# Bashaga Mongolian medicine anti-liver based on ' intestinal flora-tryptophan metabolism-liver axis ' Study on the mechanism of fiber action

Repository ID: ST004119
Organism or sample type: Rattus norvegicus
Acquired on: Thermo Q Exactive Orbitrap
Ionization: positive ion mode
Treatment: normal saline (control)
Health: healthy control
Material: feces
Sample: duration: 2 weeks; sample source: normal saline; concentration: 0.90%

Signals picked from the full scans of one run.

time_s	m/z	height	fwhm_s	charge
376	200.2211	1.0e5	15	-
378	286.3107	1.4e6	13	1
378	410.2675	5.5e5	9	1
378	424.3429	4.5e5	11	-
378	281.2954	3.7e5	9	-
378	195.1385	3.2e5	24	-
378	700.4117	2.6e5	30	1
378	515.3717	2.1e5	100	-
378	125.9645	9.5e4	39	-
378	123.0444	9.2e4	41	-
380	235.1332	1.3e6	13	-
380	367.3000	1.1e6	9	-
380	461.3633	1.0e6	6	-
380	439.3213	8.9e5	11	1
380	547.2724	7.2e5	9	-
380	445.2781	5.5e5	11	1
380	405.3119	4.8e5	13	-
380	779.3667	4.6e5	13	1
380	110.5222	3.2e5	13	-
380	225.1487	3.2e5	17	-
380	617.2785	2.9e5	17	-
380	405.2858	1.8e5	9	-
380	293.2478	1.2e5	13	-
380	191.1434	1.2e5	11	-
380	503.3371	1.2e5	24	-
380	311.2582	1.1e5	32	-
380	158.1907	1.0e5	39	-
380	114.1282	9.7e4	28	-
382	462.2594	1.7e6	22	1
382	774.4118	1.0e6	15	1
382	251.1645	1.0e6	9	-
382	612.3231	9.4e5	20	1
382	200.2279	4.6e5	41	-
382	879.5475	4.3e5	6	-
382	399.2900	3.7e5	9	-
382	260.1293	3.6e5	9	-
382	357.1675	2.8e5	11	-
382	181.0650	2.7e5	11	-
382	207.1384	2.6e5	15	-
382	862.5009	2.4e5	22	-
382	445.2417	1.8e5	13	-
382	130.1544	1.8e5	45	-
382	496.1970	1.6e5	17	-
382	144.1749	1.6e5	119	-
382	537.2241	1.5e5	17	-
382	294.2150	1.4e5	22	-
382	205.1227	1.4e5	35	-
382	417.3005	1.3e5	13	-
382	163.1120	1.3e5	11	-
382	705.3664	1.2e5	20	-
382	307.2634	1.2e5	26	-
382	213.1640	1.2e5	11	-
382	144.1385	1.1e5	63	-
382	139.0756	1.1e5	22	-
384	452.2776	1.8e6	13	1
384	177.1641	1.8e6	11	1
384	413.3420	1.1e6	11	-
384	105.0341	9.6e5	9	-
384	233.1540	8.7e5	11	-
384	247.1697	7.9e5	11	-
384	377.3204	5.3e5	11	-
384	187.1485	5.1e5	11	-
384	395.3314	4.6e5	15	1
384	201.1641	4.5e5	11	-
384	173.1329	4.1e5	13	-
384	219.1382	3.6e5	13	-
384	193.1591	3.0e5	26	-
384	265.1801	2.6e5	30	-
384	231.1385	2.6e5	9	-
384	327.2532	2.4e5	13	-
384	471.3117	2.0e5	15	-
384	341.2477	1.9e5	9	-
384	207.1747	1.8e5	26	-
384	104.0309	1.6e5	65	-
384	344.3162	1.5e5	11	-
384	185.1328	1.4e5	9	-
384	487.3052	9.9e4	11	-
384	333.1676	9.7e4	24	-
386	407.3312	1.2e6	17	1
386	385.3429	1.1e6	7	-
386	189.1641	6.8e5	15	-
386	358.3318	6.7e5	11	-
386	494.3249	5.6e5	13	1
386	468.2597	5.3e5	11	-
386	463.3424	4.7e5	15	-
386	203.1798	3.8e5	13	-
386	356.3525	3.5e5	9	-
386	495.3088	3.4e5	39	-
386	401.3426	3.2e5	24	-
386	367.2463	3.2e5	28	-
386	409.3106	3.1e5	11	-
386	231.1748	2.7e5	19	-
386	501.3560	2.1e5	17	-
386	291.2322	1.4e5	28	-
386	261.1853	1.2e5	17	-
386	483.3091	1.2e5	11	-
386	444.3196	1.2e5	61	-
386	231.2111	1.1e5	15	-
386	541.2198	9.9e4	17	-
386	280.1629	9.7e4	15	-
389	230.0637	1.3e6	7	-
389	249.1851	7.1e5	11	-
389	311.6985	6.4e5	11	-
389	310.3108	6.1e5	9	-
389	631.3592	5.4e5	24	1
389	514.3185	3.9e5	9	-
389	353.2479	2.3e5	13	-
389	217.1591	1.3e5	17	-
389	131.1653	9.1e4	35	-
391	328.3212	8.6e5	9	-
391	200.2280	4.4e5	41	-
391	344.2797	3.6e5	9	-
391	599.3925	3.4e5	11	-
391	112.5202	3.0e5	43	-
391	586.3593	2.9e5	19	-
391	411.2897	2.4e5	11	-
391	346.3106	1.4e5	9	-
391	147.1212	1.1e5	13	-
391	174.9571	9.8e4	45	-
393	268.1155	3.1e5	17	-
393	337.2740	3.0e5	13	-
393	494.1975	1.3e5	17	-
393	719.4482	1.2e5	26	-
393	116.0711	1.1e5	13	-
393	181.9781	8.8e4	17	-
395	422.2667	1.4e6	11	-
395	251.1281	1.2e6	9	-
395	219.1746	6.8e5	13	-
395	233.1903	5.0e5	9	-
395	391.3363	4.5e5	11	-
395	516.4419	3.8e5	9	-
395	309.2429	2.3e5	15	-
395	191.1797	2.3e5	19	-
395	484.2419	1.6e5	17	-
395	205.1954	1.1e5	13	-
395	259.2061	1.1e5	35	-
395	139.1120	9.0e4	35	-
395	177.1277	8.7e4	19	-
397	415.2118	1.7e6	13	1
397	445.3683	1.5e6	9	1
397	277.1803	9.9e5	9	1
397	437.1940	7.8e5	15	-
397	307.2272	7.1e5	11	-
397	674.4688	2.3e5	13	-
397	205.1591	2.2e5	30	-
397	460.2695	1.7e5	9	-
397	355.2846	1.6e5	26	-
397	136.0621	1.3e5	9	-
397	142.9870	1.1e5	24	-
397	417.3369	9.6e4	11	-
399	455.3161	1.2e6	11	1
399	393.2615	7.9e5	17	1
399	427.2082	4.9e5	11	-
399	400.3425	4.8e5	7	-
399	300.3265	4.1e5	11	-
399	263.2372	3.1e5	13	-
399	515.2975	2.3e5	11	-
399	339.2519	1.8e5	11	-
399	341.3056	1.5e5	35	-
399	375.2524	1.4e5	39	-
399	198.0175	1.2e5	39	-
399	395.2944	1.1e5	39	-
402	337.2375	8.8e5	9	-
402	331.2069	4.4e5	35	2
402	427.2848	3.8e5	9	-
402	333.2058	3.8e5	9	-
402	112.5200	2.3e5	19	-
402	319.2269	2.2e5	17	-
404	544.3407	1.6e6	9	1
404	415.1888	9.7e5	9	-
404	431.3164	4.6e5	13	-
404	437.1705	3.8e5	11	-
404	591.3353	3.7e5	13	-
404	305.2478	1.4e5	63	-
404	271.1156	1.4e5	80	-
404	130.1551	1.3e5	17	-
404	191.1433	8.9e4	24	-
406	457.3682	1.4e6	9	1
406	170.0967	1.2e6	9	-
406	439.3574	1.1e6	11	-
406	421.3471	6.8e5	9	1
406	415.3210	6.7e5	32	1
406	395.3313	5.3e5	15	1
406	436.2824	4.7e5	9	-
406	330.3369	4.6e5	11	-
406	656.3489	3.7e5	13	-
406	460.3507	3.7e5	15	-
406	323.1280	3.6e5	6	-
406	369.2787	3.0e5	9	-
406	349.2375	2.8e5	9	-
406	289.2166	1.5e5	17	-
406	463.3050	1.3e5	13	-
406	453.2997	1.2e5	15	-
406	475.3421	1.1e5	19	-
408	229.1953	1.9e6	13	-
408	490.2468	1.7e6	6	1
408	423.3261	1.7e6	17	1
408	195.1383	1.5e6	9	-
408	189.1640	1.5e6	9	-
408	257.1538	1.4e6	6	2
408	247.1696	1.4e6	9	-
408	221.1538	1.4e6	9	-
408	309.2062	1.3e6	13	-
408	175.1484	1.3e6	9	-
408	353.2692	1.2e6	19	-
408	203.1797	1.2e6	9	-
408	275.2008	1.2e6	11	1
408	291.1958	1.1e6	11	-
408	424.2826	1.1e6	11	1
408	135.1171	1.1e6	9	-
408	488.2461	9.9e5	6	-
408	161.1327	9.7e5	9	-
408	147.1171	9.5e5	9	-
408	207.1383	9.0e5	9	-
408	248.1487	8.8e5	13	-
408	133.1015	8.8e5	9	-
408	149.1328	8.5e5	9	-
408	177.1641	8.4e5	11	-
408	201.1640	8.3e5	11	-
408	665.4608	8.2e5	11	1
408	261.1851	7.9e5	6	-
408	411.3591	7.4e5	11	-
408	263.2008	7.4e5	6	-
408	688.4481	7.3e5	13	1
408	832.4536	7.1e5	15	1
408	181.1226	6.7e5	8	-
408	239.1431	6.1e5	6	-
408	159.1171	6.0e5	11	-
408	121.1016	6.0e5	9	-
408	119.0860	5.7e5	11	-
408	187.1484	5.7e5	9	-
408	502.2932	5.5e5	11	-
408	301.2163	5.2e5	9	-
408	145.1014	5.2e5	9	-
408	163.1483	5.1e5	11	-
408	193.1226	4.9e5	9	-
408	273.1851	4.9e5	6	-
408	249.1852	4.6e5	13	-
408	287.2007	4.4e5	6	-
408	311.2218	4.3e5	26	-
408	566.3478	3.8e5	8	-
408	237.1850	3.6e5	6	-
408	167.1069	3.4e5	13	-
408	163.1120	3.3e5	8	-
408	177.1276	3.2e5	8	-
408	173.1328	3.2e5	13	-
408	165.0913	3.1e5	15	-
408	105.0704	3.0e5	13	-
408	217.1954	2.8e5	11	-
408	131.0858	2.8e5	11	-
408	223.1695	2.8e5	17	-
408	109.1017	2.7e5	13	-
408	483.3091	2.7e5	15	-
408	302.1860	2.6e5	30	2
408	433.2915	2.6e5	9	-
408	107.0861	2.6e5	13	-
408	453.3366	2.6e5	15	-
408	236.1730	2.2e5	24	-
408	241.1952	2.1e5	8	-
408	477.2985	1.9e5	32	-
410	192.0657	1.9e6	11	-
410	469.2932	1.7e6	17	-
410	564.3322	1.0e6	8	-
410	599.3690	8.8e5	8	-
410	568.3409	7.6e5	13	-
410	357.2978	6.7e5	13	-
410	546.3228	4.9e5	8	-
410	174.0554	4.8e5	11	-
410	663.4446	3.2e5	11	-
410	487.2879	2.9e5	11	-
410	477.3195	2.8e5	11	-
410	603.3649	2.4e5	17	-
410	233.1538	2.3e5	6	-
410	513.3193	2.3e5	37	-
410	471.3103	1.8e5	30	-
410	203.1433	1.7e5	22	-
410	447.3470	1.5e5	32	-
410	501.3200	9.8e4	13	-
412	542.3215	1.6e6	11	1
412	413.2667	1.5e6	6	-
412	371.2408	1.3e6	9	1
412	670.3648	1.0e6	22	1
412	331.2482	9.0e5	9	-
412	261.1489	4.6e5	6	-
412	345.2058	3.4e5	11	-
412	429.3369	3.0e5	15	-
412	758.4539	2.3e5	22	-
412	481.3295	2.1e5	15	-
412	675.3199	2.1e5	24	-
412	837.4085	2.0e5	22	-
412	219.1381	2.0e5	15	-
412	405.3152	2.0e5	15	-
412	920.5420	1.8e5	9	-
412	437.3264	1.8e5	13	-
412	385.2738	1.2e5	28	-
412	285.2426	1.1e5	13	-
412	333.2427	1.1e5	15	-
412	149.0600	1.0e5	22	-
414	337.2529	1.3e6	9	-
414	409.3469	1.3e6	9	1
414	426.3581	9.8e5	9	-
414	299.2585	7.1e5	9	-
414	281.2478	6.8e5	17	-
414	335.2196	5.1e5	9	-
414	339.2518	4.1e5	6	-
414	605.3125	3.3e5	6	-
414	278.2199	3.0e5	24	-
414	513.3559	2.3e5	26	-
414	237.1487	1.8e5	9	-
414	491.2755	1.3e5	13	-
414	104.0309	1.3e5	52	-
414	259.2058	1.1e5	39	-
417	415.1881	1.0e6	9	-
417	427.3214	5.9e5	11	-
417	233.1902	2.4e5	13	-
417	130.1543	1.8e5	43	-
417	225.0297	1.8e5	22	-
417	445.3680	1.4e5	17	-
417	228.2326	1.3e5	145	-
417	503.3710	1.3e5	35	-
417	466.2931	9.7e4	15	-
419	437.3418	1.6e6	9	1
419	455.3522	1.4e6	11	1
419	293.2113	1.2e6	15	1
419	498.3280	9.7e5	13	1
419	441.3731	4.5e5	13	-
419	112.5200	2.3e5	17	-
419	342.3369	2.0e5	13	-
419	531.3669	1.1e5	17	-
421	391.2458	1.1e6	13	1
421	200.2278	5.3e5	41	-
421	689.4009	4.6e5	28	-
421	526.3015	2.8e5	11	-
423	394.2781	1.0e6	7	-
423	417.2966	3.8e5	9	-
423	209.0963	3.2e5	13	-
423	217.1591	1.9e5	13	-
423	125.9645	1.1e5	20	-
425	411.3262	1.1e6	9	1
425	425.3421	6.7e5	11	1
425	393.3154	6.5e5	9	-
425	421.3098	5.8e5	9	-
425	239.1644	5.3e5	9	-
425	401.3419	3.6e5	11	-
425	280.2355	2.9e5	11	-
425	603.4829	2.7e5	9	-
425	195.0808	2.4e5	18	-
425	625.4657	2.0e5	7	-
425	533.2868	1.7e5	20	-
425	105.0340	9.8e4	20	-
425	243.0026	9.5e4	13	-
425	282.9105	9.1e4	15	-
425	199.9756	8.3e4	15	-
428	417.3370	9.0e5	9	1
428	493.2933	5.3e5	24	1
428	484.2664	5.0e5	15	-
428	511.3038	4.7e5	22	1
428	200.2015	3.5e5	9	-
428	473.3627	2.6e5	13	-
428	486.2888	2.6e5	9	-
428	317.0635	2.4e5	20	-
428	441.3009	2.3e5	20	-
430	466.3356	1.8e6	9	-
430	358.3683	9.5e5	9	-
430	401.2883	5.9e5	9	-
430	488.3175	5.2e5	9	-
430	386.3268	4.9e5	7	-
430	197.1539	4.1e5	17	-
430	415.2115	3.1e5	7	-
430	475.2829	2.9e5	22	-
430	449.3273	2.8e5	13	-
430	437.1942	2.6e5	9	-
430	439.2846	2.2e5	9	-
430	657.3610	2.1e5	13	-
430	140.9515	1.6e5	87	-
430	174.9571	1.4e5	20	-
430	208.0397	8.4e4	22	-
432	399.3261	1.0e6	13	1
432	326.3782	5.0e5	11	-
432	507.2317	4.6e5	9	-
432	382.3177	2.1e5	13	-
432	714.3899	1.8e5	11	-
432	428.3247	1.5e5	52	-
432	144.1385	9.9e4	50	-
432	515.2766	7.9e4	11	-
434	485.2497	7.9e5	11	1
434	890.4955	3.6e5	22	1
434	381.3153	3.5e5	11	-
434	110.5222	3.1e5	11	-
434	329.2115	2.6e5	9	-
434	314.3419	2.3e5	9	-
434	273.2215	1.9e5	13	-
434	207.1747	1.9e5	18	-
434	358.2950	1.3e5	44	-
434	527.8502	1.1e5	22	-
434	304.3001	1.1e5	35	-
436	644.4217	1.7e6	15	1
436	165.0913	1.6e6	9	-
436	255.2320	1.5e6	9	-
436	237.2215	1.3e6	9	-
